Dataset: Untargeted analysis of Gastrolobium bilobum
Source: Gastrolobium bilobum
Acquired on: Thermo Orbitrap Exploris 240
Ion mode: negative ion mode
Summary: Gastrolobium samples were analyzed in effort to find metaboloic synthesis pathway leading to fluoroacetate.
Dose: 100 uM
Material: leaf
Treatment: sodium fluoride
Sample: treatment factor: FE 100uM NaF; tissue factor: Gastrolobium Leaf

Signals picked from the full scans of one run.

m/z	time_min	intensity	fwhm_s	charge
297.8691	0.40	1.2e5	1	-
188.8947	0.40	9.1e4	1	-
170.8842	0.40	6.8e4	1	-
197.8524	0.40	6.1e4	1	-
224.9088	0.41	5.3e5	6	-
261.8926	0.41	1.6e5	1	-
228.9046	0.41	6.6e4	1	-
249.1528	0.41	6.3e4	1	-
222.8299	0.41	2.4e5	1	-
224.8270	0.41	2.3e5	1	-
282.8410	0.41	2.2e5	1	-
284.8381	0.41	1.5e5	1	-
263.8899	0.41	1.4e5	1	-
226.9092	0.41	1.4e5	3	-
316.9093	0.41	8.7e4	3	-
163.9288	0.41	6.5e4	3	-
207.0662	0.41	5.2e4	1	-
382.1621	0.41	4.8e5	2	1
221.8746	0.41	4.6e5	2	-
223.8722	0.41	3.6e5	2	-
180.9188	0.41	6.2e4	1	-
168.0415	0.41	2.4e5	1	-
251.8458	0.41	2.3e5	5	-
103.9202	0.41	1.1e5	1	-
237.0364	0.41	8.2e4	1	-
250.0566	0.41	8.0e4	2	-
231.0372	0.42	2.1e5	2	-
419.9858	0.42	1.1e5	1	-
232.8586	0.42	1.1e5	4	-
290.0701	0.42	9.2e4	3	-
426.1155	0.42	3.6e5	2	-
311.8570	0.42	2.8e5	7	-
237.8864	0.42	1.5e5	3	-
368.9661	0.42	1.3e5	2	-
208.0322	0.42	9.6e4	1	-
252.9160	0.42	9.2e4	2	-
326.0728	0.42	9.1e4	2	-
352.9922	0.42	8.4e4	1	-
163.8974	0.42	8.3e4	3	-
246.8950	0.42	4.0e5	7	-
161.8846	0.42	1.8e5	7	-
405.0372	0.42	1.4e5	1	-
209.9490	0.42	1.3e5	4	-
60.4751	0.42	1.1e5	2	-
319.8889	0.42	8.7e4	1	-
220.9272	0.42	6.7e4	1	-
60.4745	0.42	5.6e4	1	-
344.9538	0.42	1.3e5	2	-
245.9841	0.42	1.2e5	1	-
370.1256	0.42	9.3e4	1	-
208.0073	0.42	6.7e4	1	-
333.8994	0.42	6.7e4	2	-
161.0818	0.42	2.3e5	1	-
206.9100	0.42	1.7e5	5	-
251.8896	0.42	1.4e5	1	-
339.9847	0.43	1.8e5	1	-
66.0098	0.43	7.5e4	3	-
427.1184	0.43	6.6e4	2	-
276.9891	0.43	2.0e5	1	-
204.9320	0.43	1.3e5	7	-
365.8494	0.43	1.2e5	2	-
288.9895	0.43	1.1e5	1	-
416.8197	0.43	1.0e5	6	-
260.8974	0.43	4.8e5	6	-
186.9058	0.43	3.3e5	6	-
451.2013	0.43	2.2e5	2	-
343.9222	0.43	2.2e5	2	-
338.8754	0.43	1.7e5	2	-
188.9040	0.43	1.5e5	6	-
284.9011	0.43	1.2e5	3	-
249.8920	0.43	4.5e5	6	-
149.9135	0.43	2.8e5	7	-
115.9208	0.43	2.2e5	6	-
316.9207	0.43	1.2e5	8	-
281.9430	0.43	1.1e5	1	-
116.9285	0.44	2.4e5	47	-
233.8785	0.44	1.8e5	5	-
219.9190	0.44	1.2e5	6	-
62.9854	0.44	4.1e5	6	-
163.9120	0.44	2.2e5	3	-
121.0295	0.44	1.4e5	2	-
319.8889	0.44	1.0e5	2	-
433.2075	0.44	1.4e5	2	-
163.9179	0.44	1.2e5	2	-
334.8838	0.44	2.6e5	6	-
304.0868	0.44	2.6e5	2	-
316.9314	0.44	1.5e5	6	-
236.9092	0.44	8.3e4	2	-
323.9533	0.45	1.4e5	2	-
228.9047	0.45	6.4e4	1	-
349.9692	0.45	1.6e5	1	-
241.8779	0.45	1.6e5	4	-
171.0663	0.45	1.2e5	2	-
212.9791	0.45	8.3e4	2	-
258.9017	0.45	2.3e5	6	-
249.9222	0.45	2.2e5	7	-
227.0553	0.45	2.0e5	3	-
368.9662	0.45	1.3e5	5	-
399.8297	0.45	1.2e5	6	-
330.1199	0.45	8.6e4	1	-
231.9431	0.45	5.5e5	8	-
241.8826	0.45	3.7e5	4	-
103.9208	0.45	1.4e5	4	-
279.9274	0.45	1.3e5	3	-
212.9109	0.45	1.0e5	3	-
428.8448	0.45	8.4e4	1	-
259.8777	0.46	4.8e5	7	-
396.1511	0.46	4.6e5	2	1
269.9064	0.46	3.5e5	5	-
159.8868	0.46	1.9e5	5	-
360.9153	0.46	1.2e5	2	-
352.9924	0.46	9.9e4	2	-
207.9064	0.46	1.7e5	6	-
332.8952	0.46	1.5e5	4	-
229.9371	0.46	8.8e4	1	-
224.8711	0.46	1.4e5	6	-
126.9883	0.46	9.7e4	1	-
193.9108	0.47	1.8e5	6	-
211.9213	0.47	1.3e5	6	-
202.0729	0.47	8.9e4	1	-
373.8088	0.47	8.9e4	4	-
241.9119	0.47	3.0e5	1	-
267.9100	0.47	7.9e4	4	-
195.9118	0.47	7.3e4	3	-
405.0374	0.47	1.3e5	5	-
222.8741	0.47	1.1e5	7	-
431.1921	0.48	2.6e5	1	-
250.8991	0.48	8.8e4	2	-
333.8991	0.48	7.6e4	1	-
382.8395	0.48	2.6e5	7	-
252.9162	0.48	9.8e4	1	-
250.0565	0.48	7.5e4	1	-
337.8787	0.48	3.5e5	6	-
392.1560	0.48	1.6e5	1	-
197.9065	0.48	1.1e5	4	-
142.9291	0.48	1.0e5	2	-
202.9289	0.48	9.8e4	1	-
66.0098	0.48	6.4e4	1	-
118.9245	0.48	6.4e4	1	-
177.9085	0.48	1.7e5	6	-
301.8912	0.48	9.9e4	3	-
135.8947	0.48	5.5e4	1	-
325.1843	0.49	9.5e4	1	-
265.9029	0.49	8.2e4	1	-
273.8834	0.49	4.4e5	6	-
263.9174	0.49	1.6e5	6	-
402.8380	0.49	1.2e5	3	-
394.1716	0.49	1.0e5	1	-
220.9271	0.49	1.0e5	2	-
50.0223	0.49	6.5e4	1	-
299.8924	0.49	3.9e5	5	-
283.9024	0.49	2.0e5	5	-
234.8555	0.49	6.6e4	1	-
278.0680	0.50	1.5e5	1	-
251.8896	0.50	1.1e5	3	-
244.9038	0.50	9.8e4	7	-
332.8843	0.50	8.5e4	1	-
261.8746	0.50	1.8e5	6	-
169.0214	0.50	1.5e5	2	-
192.9193	0.50	1.1e5	1	-
103.9207	0.50	1.1e5	2	-
199.9018	0.50	6.4e4	2	-
159.9191	0.50	2.9e5	6	-
240.9079	0.50	1.2e5	1	-
435.1876	0.50	9.4e4	1	-
284.9006	0.50	8.9e4	2	-
227.0623	0.50	8.5e4	1	-
245.9029	0.50	5.3e5	7	-
385.8475	0.50	1.5e5	2	-
319.8886	0.50	9.6e4	3	-
317.9266	0.50	9.4e4	1	-
197.9067	0.50	9.1e4	1	-
126.9882	0.50	8.7e4	2	-
134.8946	0.51	5.3e5	6	-
93.0079	0.51	4.7e5	12	-
241.8779	0.51	1.2e5	1	-
313.9350	0.51	1.2e5	6	-
252.9161	0.51	9.8e4	2	-
246.8645	0.51	8.9e4	2	-
231.8833	0.51	8.7e4	3	-
194.9058	0.51	3.2e5	7	-
136.8917	0.51	2.3e5	2	-
287.0885	0.51	2.1e5	3	-
389.0635	0.51	1.9e5	8	-
504.1723	0.51	2.2e5	2	-
290.9083	0.51	1.2e5	6	-
244.9853	0.51	1.0e5	1	-
135.8948	0.51	9.4e4	2	-
241.8825	0.51	2.5e5	1	-
278.8648	0.51	2.3e5	1	-
432.1874	0.51	2.3e5	2	-
227.0580	0.51	1.3e5	1	-
290.0702	0.51	1.1e5	4	-
184.0324	0.51	9.9e4	4	-
425.1350	0.51	6.8e4	1	-
448.1096	0.52	2.7e5	1	1
363.1198	0.52	1.8e5	2	-
246.9273	0.52	1.1e5	5	-
226.8695	0.52	5.8e4	1	-
247.9175	0.52	3.0e5	8	-
294.0765	0.52	2.8e5	2	-
288.9114	0.52	2.4e5	2	-
352.0675	0.52	1.3e5	4	-
242.9065	0.52	1.1e5	2	-
146.9220	0.52	6.0e4	1	-
251.8458	0.52	4.7e5	1	-
308.1351	0.52	1.0e5	2	-
168.0414	0.52	9.0e4	1	-
253.8430	0.52	8.8e4	1	-
316.9093	0.52	8.7e4	9	-
352.9922	0.52	8.1e4	1	-
263.0158	0.52	2.7e5	12	-
418.0992	0.52	2.4e5	3	-
426.1153	0.52	1.7e5	2	-
434.2031	0.52	1.6e5	2	-
266.0452	0.52	1.6e5	2	-
226.8240	0.52	1.4e5	1	-
232.8587	0.52	1.0e5	2	-
163.8974	0.52	1.0e5	7	-
142.9290	0.52	8.6e4	5	-
231.0372	0.52	8.2e4	2	-
201.9061	0.52	7.8e4	3	-
201.0768	0.52	7.6e4	2	-
394.1718	0.52	6.7e4	1	-
222.8299	0.53	3.6e5	1	-
224.8270	0.53	3.6e5	1	-
282.8412	0.53	2.2e5	2	-
155.8657	0.53	7.2e4	4	-
234.8556	0.53	5.6e4	1	-
212.8847	0.53	2.4e5	4	-
199.8051	0.53	1.4e5	2	-
284.8381	0.53	1.4e5	2	-
383.8476	0.53	8.2e4	1	-
203.0496	0.53	3.8e5	2	-
195.8109	0.53	2.0e5	2	-
385.1140	0.53	7.7e4	1	-
75.0087	0.53	6.5e4	14	-
195.8553	0.53	5.9e4	2	-
261.8925	0.53	2.3e5	3	-
186.8976	0.53	1.8e5	4	-
168.8871	0.53	1.2e5	4	-
197.8523	0.53	7.8e4	2	-
197.8080	0.54	2.4e5	3	-
259.8161	0.54	2.2e5	4	-
213.8834	0.54	1.6e5	2	-
301.8631	0.54	6.2e4	2	-
116.0353	0.54	5.4e4	1	-
245.8751	0.54	5.2e4	2	-
255.8222	0.54	5.8e5	3	-
257.8192	0.54	5.6e5	3	-
153.8686	0.54	1.1e5	4	-
355.1037	0.54	8.8e4	2	-
292.8963	0.54	8.4e4	3	-
452.1311	0.54	6.5e4	4	-
299.8662	0.54	1.9e5	2	-
263.8902	0.54	1.5e5	4	-
229.9010	0.54	1.2e5	4	-
346.1143	0.54	5.8e4	2	-
237.1002	0.54	5.2e4	2	-
174.1046	0.54	3.3e5	3	-
297.8692	0.54	2.0e5	2	-
300.1090	0.54	1.5e5	2	-
363.1048	0.54	1.2e5	2	-
366.8571	0.54	8.9e4	4	-
289.0719	0.54	8.0e4	2	-
145.0506	0.54	2.2e5	2	-
304.1036	0.54	7.7e4	3	-
188.8947	0.55	5.9e4	5	-
302.0882	0.56	2.1e5	2	1
196.8532	0.56	6.3e4	4	-
239.0925	0.56	3.9e5	2	1
185.8657	0.56	1.0e5	7	-
357.0981	0.56	4.6e5	5	1
194.8557	0.57	8.1e4	4	-
227.0557	0.57	4.4e5	1	-
197.8898	0.57	1.4e5	12	-
292.0901	0.58	7.6e4	2	-
447.1344	0.58	6.8e4	5	-
442.0758	0.58	5.5e4	3	-
199.8868	0.58	5.2e4	1	-
267.1239	0.58	6.0e4	2	-
163.9288	0.58	5.5e4	6	-
191.8550	0.58	1.4e5	8	-
264.9534	0.59	7.6e4	1	-
244.9854	0.59	7.0e4	15	-
212.9792	0.59	1.2e5	16	-
396.1513	0.59	2.8e5	3	-
344.9790	0.59	7.4e4	14	-
126.9050	0.59	6.1e4	27	-
171.0299	0.59	5.4e4	3	-
157.9676	0.60	2.5e5	2	-
185.9625	0.60	1.6e5	2	-
389.1354	0.60	1.6e5	5	1
173.0455	0.60	1.3e5	2	-
99.9258	0.60	7.4e4	17	-
50.0223	0.60	6.5e4	1	-
247.9630	0.60	4.4e5	2	-
247.9994	0.60	3.5e5	1	1
191.0733	0.60	2.3e5	1	-
171.0663	0.60	1.9e5	4	-
201.9575	0.60	1.8e5	2	-
318.9798	0.60	1.0e5	7	-
190.0768	0.60	6.2e4	1	-
201.0768	0.60	6.0e4	3	-
290.0631	0.60	5.5e4	1	-
174.9626	0.60	5.2e4	1	-
173.9625	0.60	3.8e5	2	-
229.9372	0.60	3.1e5	15	-
190.9653	0.60	1.8e5	2	-
217.1081	0.60	1.6e5	2	-
319.1664	0.60	7.6e4	2	-
248.9628	0.60	6.8e4	2	-
168.9894	0.60	6.6e4	5	-
187.9418	0.60	6.3e5	24	-
185.0819	0.60	2.8e5	2	1
233.9295	0.60	1.8e5	13	-
325.1844	0.60	1.3e5	5	-
404.1200	0.60	1.0e5	2	-
382.1618	0.60	1.0e5	3	-
253.0315	0.60	1.0e5	3	-
297.1531	0.60	7.3e4	10	-
87.0087	0.60	6.3e4	3	-
221.9637	0.60	5.9e4	2	-
82.9719	0.60	5.7e4	5	-
187.0612	0.61	3.5e5	5	1
128.9596	0.61	1.8e5	26	-
208.0890	0.61	1.3e5	3	-
129.0557	0.61	1.3e5	3	-
311.1687	0.61	1.3e5	17	1
379.1611	0.61	1.1e5	3	-
192.9287	0.61	9.1e4	16	-
245.9837	0.61	7.7e4	2	-
424.1827	0.61	7.2e4	2	-
280.1039	0.61	6.3e4	2	-
57.9757	0.61	6.1e4	5	-
375.1663	0.61	6.0e4	4	-
434.2115	0.61	3.1e5	3	1
118.9926	0.61	2.3e5	16	-
68.9958	0.61	1.2e5	5	-
161.0456	0.61	9.9e4	5	-
188.9496	0.61	8.1e4	2	-
336.8589	0.61	5.2e4	6	-
388.0887	0.61	2.1e5	2	-
50.0224	0.61	8.7e4	2	-
325.0930	0.61	5.4e4	1	-
174.0594	0.61	3.0e5	10	-
423.1791	0.61	2.7e5	3	-
387.1298	0.61	8.8e4	2	-
425.1764	0.61	8.7e4	2	-
165.0226	0.61	7.6e4	6	-
249.9422	0.61	7.4e4	3	-
188.9418	0.62	9.1e4	6	-
392.1563	0.62	7.5e4	3	-
293.1762	0.62	6.8e4	2	-
389.0920	0.62	5.4e4	1	-
501.1957	0.62	1.2e5	5	-
235.0208	0.62	9.6e4	13	-
363.1050	0.62	9.4e4	2	-
349.8670	0.62	5.9e4	6	-
390.8703	0.63	1.1e5	24	-
507.1145	0.63	8.9e4	5	1
231.0809	0.63	2.6e5	4	-
346.1143	0.63	1.3e5	2	-
171.9469	0.63	8.7e4	4	-
300.1089	0.63	2.2e5	3	-
129.9758	0.63	1.4e5	13	-
170.0458	0.64	8.9e4	2	-
339.8384	0.64	7.6e4	16	-
499.1797	0.64	1.2e5	3	-
175.9812	0.64	1.1e5	9	-
431.1924	0.65	4.9e5	4	1
215.0562	0.65	2.1e5	2	1
119.9470	0.65	6.9e4	20	-
93.0078	0.65	4.0e5	1	-
101.9415	0.66	5.5e4	2	-
229.9011	0.66	7.5e4	6	-
394.1719	0.66	5.7e4	5	-
258.9551	0.66	6.6e4	2	-
247.0999	0.66	6.2e4	5	-
273.0229	0.66	2.2e5	2	-
405.1303	0.66	5.9e4	6	-
120.0316	0.66	1.7e5	1	-
97.0294	0.66	1.3e5	2	-
377.1819	0.66	6.4e4	6	-
163.8974	0.66	5.6e4	3	-
335.8910	0.66	5.5e4	15	-
281.0626	0.67	1.5e5	5	-
177.0405	0.67	1.1e5	4	-
323.0198	0.67	6.2e4	2	-
222.0255	0.67	2.9e5	2	-
244.0074	0.67	6.0e4	2	-
479.1093	0.67	7.3e4	4	-
275.9061	0.67	7.1e4	20	-
341.0303	0.67	5.9e4	3	-
337.0777	0.67	5.2e4	2	-
93.0078	0.67	3.8e5	1	-
541.1030	0.67	1.0e5	5	1
53.0119	0.67	5.3e4	2	-
66.0098	0.68	7.7e4	1	-
295.1148	0.68	1.1e5	2	-
